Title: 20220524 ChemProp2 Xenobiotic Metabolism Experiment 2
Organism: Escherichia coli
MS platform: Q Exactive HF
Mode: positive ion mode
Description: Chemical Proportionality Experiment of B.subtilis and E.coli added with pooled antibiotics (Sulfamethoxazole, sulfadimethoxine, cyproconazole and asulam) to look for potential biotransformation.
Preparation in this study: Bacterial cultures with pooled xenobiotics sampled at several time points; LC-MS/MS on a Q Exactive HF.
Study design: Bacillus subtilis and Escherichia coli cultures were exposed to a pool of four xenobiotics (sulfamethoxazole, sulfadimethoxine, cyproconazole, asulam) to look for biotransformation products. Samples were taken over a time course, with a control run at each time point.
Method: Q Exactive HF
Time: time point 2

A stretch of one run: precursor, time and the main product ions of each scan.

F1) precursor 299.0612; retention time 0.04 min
73.0472 -> I=13
80.0567 -> I=7
88.1212 -> I=7
91.0576 -> I=32
93.0532 -> I=7
104.8907 -> I=7
166.2084 -> I=6
192.0184 -> I=7
268.9961 -> I=32
270.7707 -> I=8
283.0533 -> I=11
285.0276 -> I=100
299.0620 -> I=49

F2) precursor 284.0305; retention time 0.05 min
62.0609 -> I=11
73.0472 -> I=29
91.0576 -> I=42
93.0541 -> I=19
112.9337 -> I=11
164.8317 -> I=13
224.8509 -> I=17
269.9770 -> I=100
270.0007 -> I=54

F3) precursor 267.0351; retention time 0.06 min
50.9320 -> I=6
73.0473 -> I=57
91.0578 -> I=100
186.0762 -> I=7
225.0446 -> I=9
229.0007 -> I=36
252.9833 -> I=21
265.0192 -> I=12
267.0312 -> I=12

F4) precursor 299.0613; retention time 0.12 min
53.9150 -> I=7
73.0471 -> I=13
91.0574 -> I=24
220.7416 -> I=41
224.2491 -> I=9
268.9973 -> I=41
285.0281 -> I=100
299.0623 -> I=38

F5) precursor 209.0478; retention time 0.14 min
125.0819 -> I=94
167.0538 -> I=23
206.9160 -> I=21
209.0468 -> I=100

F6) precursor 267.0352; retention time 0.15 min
73.0472 -> I=46
91.0577 -> I=100
124.0486 -> I=7
224.8463 -> I=16
225.0434 -> I=10
227.0218 -> I=14
229.0010 -> I=28
247.0117 -> I=6
252.9827 -> I=20
265.0182 -> I=12
267.0315 -> I=18

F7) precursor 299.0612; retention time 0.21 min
73.0474 -> I=15
91.0577 -> I=27
93.0545 -> I=9
120.0183 -> I=7
142.9868 -> I=6
152.1447 -> I=6
224.8467 -> I=19
231.1722 -> I=6
268.9967 -> I=38
283.0520 -> I=7
285.0279 -> I=100
299.0619 -> I=41

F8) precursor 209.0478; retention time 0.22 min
91.0575 -> I=18
125.0825 -> I=100
129.9247 -> I=9
167.0934 -> I=15
191.0021 -> I=11
207.0341 -> I=12
209.0474 -> I=48

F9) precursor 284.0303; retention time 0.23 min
73.0472 -> I=26
73.0742 -> I=10
91.0575 -> I=38
92.0569 -> I=22
224.8503 -> I=33
268.9799 -> I=14
269.9768 -> I=100
269.9995 -> I=66

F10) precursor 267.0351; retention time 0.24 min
62.9876 -> I=7
73.0474 -> I=69
78.0593 -> I=7
91.0578 -> I=100
222.9497 -> I=7
227.0225 -> I=10
229.0006 -> I=26
252.9825 -> I=23
265.0194 -> I=16
267.0330 -> I=12

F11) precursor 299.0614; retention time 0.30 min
67.9471 -> I=6
73.0473 -> I=14
83.0106 -> I=6
91.0578 -> I=27
117.1386 -> I=7
220.7601 -> I=20
268.9975 -> I=42
285.0279 -> I=100
299.0623 -> I=49

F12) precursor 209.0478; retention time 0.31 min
71.0118 -> I=23
79.9576 -> I=27
121.1406 -> I=23
125.0820 -> I=100
129.0842 -> I=25
167.0548 -> I=32
192.9838 -> I=31
193.0151 -> I=27
207.0330 -> I=23
209.0474 -> I=98

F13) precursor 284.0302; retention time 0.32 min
56.9373 -> I=9
73.0472 -> I=15
75.0438 -> I=10
88.1159 -> I=10
91.0577 -> I=53
137.9855 -> I=10
223.0264 -> I=31
267.9959 -> I=11
268.9774 -> I=12
269.9769 -> I=100
270.0005 -> I=49

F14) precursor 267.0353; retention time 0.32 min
73.0474 -> I=67
91.0577 -> I=100
172.2212 -> I=7
177.9739 -> I=6
211.0264 -> I=6
229.0015 -> I=31
247.0118 -> I=8
252.9828 -> I=24
265.0205 -> I=9

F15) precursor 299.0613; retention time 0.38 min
63.8962 -> I=8
73.0473 -> I=14
91.0577 -> I=28
220.7431 -> I=45
223.9202 -> I=9
227.0398 -> I=12
268.9958 -> I=34
285.0284 -> I=100
299.0612 -> I=54

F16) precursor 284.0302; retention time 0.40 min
53.0423 -> I=13
73.0473 -> I=11
78.0881 -> I=13
91.0577 -> I=47
92.0568 -> I=16
187.0635 -> I=12
217.8887 -> I=13
223.0369 -> I=46
268.9984 -> I=15
269.9768 -> I=100
269.9997 -> I=72
272.2996 -> I=13

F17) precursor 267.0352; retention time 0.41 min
60.9752 -> I=6
73.0473 -> I=58
91.0577 -> I=100
227.0205 -> I=10
229.0011 -> I=24
247.0088 -> I=9
252.9822 -> I=24
265.0208 -> I=8
267.0316 -> I=12

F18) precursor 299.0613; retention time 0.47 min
73.0471 -> I=10
91.0577 -> I=24
224.8431 -> I=17
225.0422 -> I=7
268.9961 -> I=29
283.0525 -> I=8
285.0274 -> I=100
296.1773 -> I=7
299.0619 -> I=41

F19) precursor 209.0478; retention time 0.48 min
53.9803 -> I=17
57.9946 -> I=15
125.0820 -> I=100
207.0354 -> I=21
209.0477 -> I=58

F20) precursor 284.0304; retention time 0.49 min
73.0474 -> I=20
74.0468 -> I=15
85.9156 -> I=11
88.0013 -> I=12
91.0578 -> I=41
223.0357 -> I=51
269.9768 -> I=100
270.0004 -> I=56

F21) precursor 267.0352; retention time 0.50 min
51.0404 -> I=7
73.0473 -> I=55
91.0578 -> I=100
117.1592 -> I=5
123.9877 -> I=5
141.8407 -> I=6
227.0217 -> I=7
229.0014 -> I=27
240.2051 -> I=5
247.0106 -> I=6
252.9829 -> I=23
265.0195 -> I=7
267.0326 -> I=12

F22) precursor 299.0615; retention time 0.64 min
57.9785 -> I=3
91.0577 -> I=4
168.9588 -> I=3
203.2049 -> I=3
221.1415 -> I=3
224.8410 -> I=8
245.0818 -> I=6
266.9971 -> I=4
283.0304 -> I=21
285.0291 -> I=6
299.0615 -> I=100

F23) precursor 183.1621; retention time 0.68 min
57.0705 -> I=7
74.0970 -> I=100
102.9484 -> I=7
105.0337 -> I=5
113.0712 -> I=5
113.9638 -> I=16
116.9660 -> I=10
117.9659 -> I=7
131.9742 -> I=13
132.9589 -> I=13
140.9823 -> I=5
155.1179 -> I=6
155.9746 -> I=22
177.9561 -> I=12

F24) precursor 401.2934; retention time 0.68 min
74.0970 -> I=100
122.8544 -> I=5
166.8498 -> I=5
183.1622 -> I=16
185.7734 -> I=6
224.8565 -> I=12

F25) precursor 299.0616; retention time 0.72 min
73.0472 -> I=4
76.0227 -> I=3
81.9355 -> I=3
90.0004 -> I=2
141.0539 -> I=3
144.9832 -> I=3
224.8379 -> I=4
245.0806 -> I=5
263.0912 -> I=5
266.9984 -> I=7
283.0293 -> I=22
285.0264 -> I=8
299.0614 -> I=100

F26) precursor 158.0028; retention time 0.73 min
72.0814 -> I=5
78.9975 -> I=8
97.0079 -> I=33
106.9922 -> I=21
125.0025 -> I=100

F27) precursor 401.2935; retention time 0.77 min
74.0970 -> I=100
86.5070 -> I=5
88.1152 -> I=7
105.7718 -> I=6
183.1628 -> I=10
223.7207 -> I=17

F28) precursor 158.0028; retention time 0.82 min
72.0813 -> I=5
78.9975 -> I=10
97.0079 -> I=35
106.9922 -> I=25
113.0603 -> I=4
125.0026 -> I=100
148.0183 -> I=4

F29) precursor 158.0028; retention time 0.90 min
72.0813 -> I=5
78.9974 -> I=9
97.0079 -> I=37
106.9922 -> I=23
113.0597 -> I=5
125.0025 -> I=100
130.0650 -> I=6

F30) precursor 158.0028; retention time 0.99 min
78.9975 -> I=8
97.0079 -> I=36
106.9921 -> I=23
113.0599 -> I=5
125.0025 -> I=100
130.0653 -> I=7

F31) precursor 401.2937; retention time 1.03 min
59.0066 -> I=5
74.0970 -> I=100
74.9202 -> I=5
111.8744 -> I=5
147.1856 -> I=6
183.1613 -> I=12
224.8540 -> I=13
314.9736 -> I=6

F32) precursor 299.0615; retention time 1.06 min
53.9157 -> I=3
73.0471 -> I=5
91.0579 -> I=6
191.9958 -> I=3
224.8399 -> I=5
238.1243 -> I=3
266.9999 -> I=5
283.0286 -> I=24
299.0614 -> I=100

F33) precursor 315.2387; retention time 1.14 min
57.0705 -> I=9
57.9912 -> I=5
59.9123 -> I=6
74.0970 -> I=100
104.0803 -> I=6
224.1607 -> I=13
224.1841 -> I=11
225.1242 -> I=8

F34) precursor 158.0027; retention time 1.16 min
72.0813 -> I=5
78.9975 -> I=9
97.0079 -> I=35
106.9922 -> I=24
113.0599 -> I=4
125.0025 -> I=100
130.0650 -> I=6

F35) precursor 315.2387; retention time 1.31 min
57.0705 -> I=10
71.9134 -> I=5
74.0970 -> I=100
101.9931 -> I=4
224.1724 -> I=13

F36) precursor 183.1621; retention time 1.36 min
57.0705 -> I=9
72.9376 -> I=6
74.0970 -> I=100
102.9482 -> I=7
113.9639 -> I=17
116.9662 -> I=9
131.9740 -> I=9
132.9586 -> I=10
140.9825 -> I=10
155.1174 -> I=4
155.9748 -> I=29
165.1019 -> I=8
177.9557 -> I=12

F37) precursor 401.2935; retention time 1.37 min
74.0970 -> I=100
125.1249 -> I=5
183.1620 -> I=10
202.7673 -> I=5
222.1937 -> I=12
222.2187 -> I=10

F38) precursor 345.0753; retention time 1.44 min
115.1273 -> I=5
231.9928 -> I=6
299.0721 -> I=8
303.0449 -> I=6
303.3332 -> I=8
317.0807 -> I=100
317.1194 -> I=8
335.0909 -> I=75
345.0756 -> I=8

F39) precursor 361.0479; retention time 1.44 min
123.8351 -> I=4
208.9999 -> I=13
224.8525 -> I=12
227.0113 -> I=6
320.2551 -> I=5
333.0529 -> I=100

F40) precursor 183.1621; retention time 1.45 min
57.0706 -> I=11
72.9378 -> I=6
74.0970 -> I=100
102.9485 -> I=8
105.0340 -> I=7
113.9640 -> I=18
117.9663 -> I=9
131.9744 -> I=14
132.9586 -> I=12
140.9827 -> I=7
155.9750 -> I=20
160.0601 -> I=9
166.0584 -> I=13
177.9572 -> I=13

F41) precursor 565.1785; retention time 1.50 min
151.1222 -> I=5
214.9845 -> I=6
224.8632 -> I=13
224.8861 -> I=7
235.0177 -> I=6
272.0056 -> I=7
341.0618 -> I=20
359.0710 -> I=100
369.0542 -> I=16
519.1724 -> I=9
537.1819 -> I=29

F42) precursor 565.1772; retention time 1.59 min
70.0656 -> I=6
179.1172 -> I=7
235.0189 -> I=5
303.3151 -> I=6
308.0284 -> I=4
323.0735 -> I=6
341.0601 -> I=33
359.0717 -> I=100
369.0544 -> I=26
519.1700 -> I=13
537.1812 -> I=26

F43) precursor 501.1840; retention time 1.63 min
57.0417 -> I=5
70.0657 -> I=15
140.9343 -> I=5
176.2269 -> I=5
179.1176 -> I=16
197.1273 -> I=7
224.0042 -> I=6
224.8737 -> I=10
277.0667 -> I=8
295.0761 -> I=13
323.0709 -> I=50
427.1797 -> I=5
431.1405 -> I=6
473.1871 -> I=100

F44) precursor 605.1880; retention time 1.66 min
217.9771 -> I=49
299.0700 -> I=9
303.3378 -> I=5
317.0805 -> I=100
335.0471 -> I=6
335.0910 -> I=84
345.0746 -> I=43
363.0838 -> I=18
500.4198 -> I=5

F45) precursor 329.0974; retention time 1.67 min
60.8870 -> I=4
98.9846 -> I=7
111.8432 -> I=4
224.8823 -> I=7
240.0587 -> I=14
258.0708 -> I=5
301.1036 -> I=17
319.1135 -> I=100
329.0979 -> I=70

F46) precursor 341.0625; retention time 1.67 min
73.0473 -> I=9
80.9484 -> I=70
91.0576 -> I=15
204.9971 -> I=47
224.8851 -> I=18
235.0179 -> I=30
256.0430 -> I=11
272.0018 -> I=10
313.0698 -> I=12
323.0488 -> I=23
341.0604 -> I=100

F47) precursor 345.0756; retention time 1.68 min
84.9599 -> I=9
217.7568 -> I=25
299.0721 -> I=8
317.0803 -> I=100
335.0907 -> I=80
340.0977 -> I=4
345.0747 -> I=6

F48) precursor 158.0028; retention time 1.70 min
72.0814 -> I=6
78.9975 -> I=10
97.0079 -> I=39
106.9922 -> I=22
113.0601 -> I=5
125.0026 -> I=100

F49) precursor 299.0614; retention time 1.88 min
55.9769 -> I=5
64.9065 -> I=5
91.0573 -> I=9
188.0499 -> I=7
221.0952 -> I=29
241.0764 -> I=10
269.0706 -> I=15
283.0302 -> I=16
285.0255 -> I=9
287.0808 -> I=15
299.0616 -> I=100

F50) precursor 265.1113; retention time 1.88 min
137.8305 -> I=5
158.0703 -> I=4
205.0463 -> I=4
224.8559 -> I=11
234.0928 -> I=26
265.1117 -> I=100

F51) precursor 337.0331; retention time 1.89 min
163.0865 -> I=10
168.0129 -> I=7
181.0966 -> I=6
220.2424 -> I=30
235.0189 -> I=8
242.8115 -> I=4
279.0450 -> I=31
289.0269 -> I=9
293.0608 -> I=5
309.0379 -> I=100
337.0339 -> I=19

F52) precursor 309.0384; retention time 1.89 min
80.9484 -> I=9
106.9829 -> I=5
163.0867 -> I=12
168.0145 -> I=9
224.8648 -> I=13
235.0196 -> I=9
243.0243 -> I=5
261.0356 -> I=13
279.0457 -> I=33
309.0377 -> I=100

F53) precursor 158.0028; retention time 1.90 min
72.0814 -> I=5
78.9976 -> I=8
97.0079 -> I=37
106.9922 -> I=22
113.0597 -> I=5
125.0025 -> I=100

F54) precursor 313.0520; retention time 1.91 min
84.9599 -> I=17
115.9525 -> I=5
205.9003 -> I=5
237.0541 -> I=17
255.0650 -> I=71
273.0741 -> I=18
285.0575 -> I=65
303.0683 -> I=100

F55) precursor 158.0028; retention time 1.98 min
72.0814 -> I=5
78.9976 -> I=10
97.0079 -> I=38
106.9922 -> I=24
113.0598 -> I=4
125.0025 -> I=100

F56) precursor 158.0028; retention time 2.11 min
72.0813 -> I=5
78.9975 -> I=9
97.0079 -> I=36
106.9921 -> I=22
113.0599 -> I=4
125.0025 -> I=100

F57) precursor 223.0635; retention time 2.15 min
91.0575 -> I=16
125.1072 -> I=13
136.9767 -> I=10
162.8513 -> I=11
188.0811 -> I=11
205.0983 -> I=15
218.9962 -> I=100
223.0630 -> I=24

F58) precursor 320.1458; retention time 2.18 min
70.0658 -> I=6
191.8108 -> I=5
193.1336 -> I=26
219.2799 -> I=30
222.0478 -> I=5
240.0579 -> I=6
251.1230 -> I=15
254.1227 -> I=5
269.1349 -> I=24
279.1230 -> I=7
287.1451 -> I=50
297.1290 -> I=100
303.3179 -> I=6
315.1400 -> I=66

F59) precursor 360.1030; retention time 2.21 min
70.0657 -> I=31
123.1091 -> I=6
137.0708 -> I=11
193.1334 -> I=16
196.0090 -> I=9
224.0024 -> I=21
229.1570 -> I=7
235.0175 -> I=12
253.0319 -> I=12
253.0627 -> I=8
291.0805 -> I=12
303.3434 -> I=13
309.0919 -> I=18
337.0871 -> I=100

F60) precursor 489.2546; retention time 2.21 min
193.1334 -> I=19
224.8771 -> I=7
251.1244 -> I=9
269.1345 -> I=13
279.1189 -> I=9
287.1452 -> I=33
297.1291 -> I=100
297.1668 -> I=6
315.1396 -> I=68
320.1443 -> I=6
479.2685 -> I=13
489.2554 -> I=7

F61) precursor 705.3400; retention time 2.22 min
74.9315 -> I=8
222.8556 -> I=12
285.1117 -> I=65
303.0782 -> I=18
303.1217 -> I=59
321.0884 -> I=100
323.3372 -> I=4
339.0977 -> I=11
477.2389 -> I=28
495.2051 -> I=5
513.2125 -> I=16

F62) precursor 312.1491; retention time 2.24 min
70.0657 -> I=4
74.0972 -> I=4
158.0392 -> I=5
160.0548 -> I=28
224.8550 -> I=5
224.8780 -> I=7
243.1288 -> I=12
271.1224 -> I=17
286.0903 -> I=7
289.1336 -> I=100
312.1493 -> I=12

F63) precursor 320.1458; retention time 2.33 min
193.1329 -> I=26
221.1727 -> I=7
221.1992 -> I=15
251.1239 -> I=10
254.1240 -> I=8
269.1346 -> I=22
279.1192 -> I=10
287.1441 -> I=40
297.1291 -> I=100
303.3330 -> I=4
315.1394 -> I=51

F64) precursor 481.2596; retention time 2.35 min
224.8584 -> I=2
224.8806 -> I=5
269.1055 -> I=3
289.1338 -> I=5
334.1699 -> I=3
338.1645 -> I=3
352.1812 -> I=5
378.7636 -> I=2
389.2469 -> I=5
417.2429 -> I=13
435.2560 -> I=9
445.2407 -> I=5
463.2480 -> I=16
481.2598 -> I=100

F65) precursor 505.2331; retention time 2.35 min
84.9602 -> I=63
102.9701 -> I=10
224.8780 -> I=6
285.1118 -> I=33
295.0965 -> I=6
303.1225 -> I=25
313.1066 -> I=100
331.1167 -> I=37

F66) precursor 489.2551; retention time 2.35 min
131.9603 -> I=5
193.1335 -> I=19
251.1250 -> I=12
254.1239 -> I=5
269.1339 -> I=16
279.1200 -> I=12
287.1436 -> I=24
297.1292 -> I=100
309.7742 -> I=4
315.1398 -> I=58
320.1456 -> I=5
377.9041 -> I=4
479.2722 -> I=8

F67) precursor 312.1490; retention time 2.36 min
158.0393 -> I=8
160.0546 -> I=17
167.0815 -> I=10
187.0658 -> I=6
229.0769 -> I=5
243.1290 -> I=5
253.1131 -> I=6
269.1074 -> I=25
271.1223 -> I=15
286.0928 -> I=6
287.1175 -> I=8
289.1336 -> I=100
312.1487 -> I=14

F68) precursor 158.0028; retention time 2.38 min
72.0814 -> I=5
78.9975 -> I=9
97.0080 -> I=36
106.9922 -> I=23
113.0598 -> I=5
125.0026 -> I=100

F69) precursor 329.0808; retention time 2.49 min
84.9602 -> I=8
217.8044 -> I=10
283.0736 -> I=8
301.0855 -> I=100
319.0961 -> I=50
329.0809 -> I=9

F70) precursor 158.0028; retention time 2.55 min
72.0815 -> I=4
78.9975 -> I=9
97.0079 -> I=36
106.9922 -> I=22
113.0600 -> I=4
125.0026 -> I=100

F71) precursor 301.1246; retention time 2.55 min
53.9370 -> I=5
152.9137 -> I=6
185.0717 -> I=8
211.0864 -> I=27
239.0803 -> I=18
247.0854 -> I=9
265.0978 -> I=9
283.1068 -> I=100
301.1240 -> I=41

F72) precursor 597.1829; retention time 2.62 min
218.1601 -> I=7
343.0766 -> I=100
353.0607 -> I=14
371.0710 -> I=5
569.1863 -> I=11

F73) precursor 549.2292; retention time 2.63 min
61.0240 -> I=4
217.7654 -> I=19
277.1124 -> I=4
303.3406 -> I=4
305.1078 -> I=3
323.1183 -> I=9
341.0826 -> I=3
386.1665 -> I=3
457.2198 -> I=5
485.2125 -> I=9
503.2234 -> I=7
513.2053 -> I=9
531.2167 -> I=21
549.2288 -> I=100

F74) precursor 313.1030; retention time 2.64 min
224.8899 -> I=8
240.0582 -> I=5
285.1088 -> I=10
303.1187 -> I=100
313.1015 -> I=44

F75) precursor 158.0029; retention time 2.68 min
72.0813 -> I=4
78.9976 -> I=9
97.0080 -> I=36
106.9922 -> I=24
113.0597 -> I=4
125.0026 -> I=100

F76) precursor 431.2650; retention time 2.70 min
57.0706 -> I=10
68.0929 -> I=5
74.0970 -> I=100
99.0462 -> I=4
219.7460 -> I=9
276.3435 -> I=5
303.3085 -> I=6
303.3433 -> I=6
312.1709 -> I=11
338.0875 -> I=5
358.1749 -> I=6
399.1697 -> I=16
413.1855 -> I=6

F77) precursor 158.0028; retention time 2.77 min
78.9975 -> I=10
97.0079 -> I=38
106.9922 -> I=22
125.0026 -> I=100

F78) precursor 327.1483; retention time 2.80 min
57.0705 -> I=11
74.0970 -> I=100
98.9849 -> I=6
195.0911 -> I=7
282.1213 -> I=8
310.1171 -> I=7

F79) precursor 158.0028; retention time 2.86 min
78.9976 -> I=9
97.0079 -> I=39
106.9922 -> I=23
125.0026 -> I=100

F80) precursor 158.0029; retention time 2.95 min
72.0813 -> I=5
78.9976 -> I=8
97.0080 -> I=37
106.9922 -> I=22
125.0026 -> I=100

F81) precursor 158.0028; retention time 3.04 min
72.0815 -> I=4
78.9976 -> I=9
97.0079 -> I=39
106.9922 -> I=23
113.0596 -> I=4
125.0026 -> I=100

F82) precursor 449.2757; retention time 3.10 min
57.0707 -> I=16
70.0658 -> I=45
74.0970 -> I=100
115.0870 -> I=10

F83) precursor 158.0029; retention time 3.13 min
72.0813 -> I=4
78.9976 -> I=9
97.0079 -> I=35
106.9922 -> I=21
113.0598 -> I=4
125.0026 -> I=100
148.0188 -> I=4

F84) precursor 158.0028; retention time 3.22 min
72.0814 -> I=4
78.9975 -> I=9
97.0080 -> I=37
106.9922 -> I=23
113.0600 -> I=4
125.0026 -> I=100

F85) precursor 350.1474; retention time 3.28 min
74.0968 -> I=16
121.0649 -> I=4
132.0555 -> I=5
205.0945 -> I=100
219.0198 -> I=32
303.3333 -> I=6
350.1484 -> I=5

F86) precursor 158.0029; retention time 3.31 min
78.9975 -> I=7
97.0079 -> I=33
106.9922 -> I=22
113.0599 -> I=4
125.0026 -> I=100

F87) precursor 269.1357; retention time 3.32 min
67.0762 -> I=6
120.0810 -> I=9
123.0913 -> I=10
197.1138 -> I=16
221.7559 -> I=9
221.7821 -> I=23
246.8334 -> I=6
269.1346 -> I=100

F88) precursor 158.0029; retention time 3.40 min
72.0815 -> I=4
78.9976 -> I=10
97.0079 -> I=36
106.9922 -> I=20
125.0026 -> I=100

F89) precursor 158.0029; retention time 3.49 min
72.0813 -> I=5
78.9976 -> I=8
97.0079 -> I=36
106.9922 -> I=25
113.0600 -> I=5
125.0026 -> I=100
148.0178 -> I=4

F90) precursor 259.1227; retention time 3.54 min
109.0760 -> I=6
146.0603 -> I=3
151.0753 -> I=11
181.0757 -> I=11
224.8648 -> I=9
259.1225 -> I=100

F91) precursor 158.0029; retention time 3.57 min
72.0814 -> I=5
78.9975 -> I=10
97.0079 -> I=38
106.9921 -> I=24
113.0599 -> I=4
125.0025 -> I=100
148.0181 -> I=4
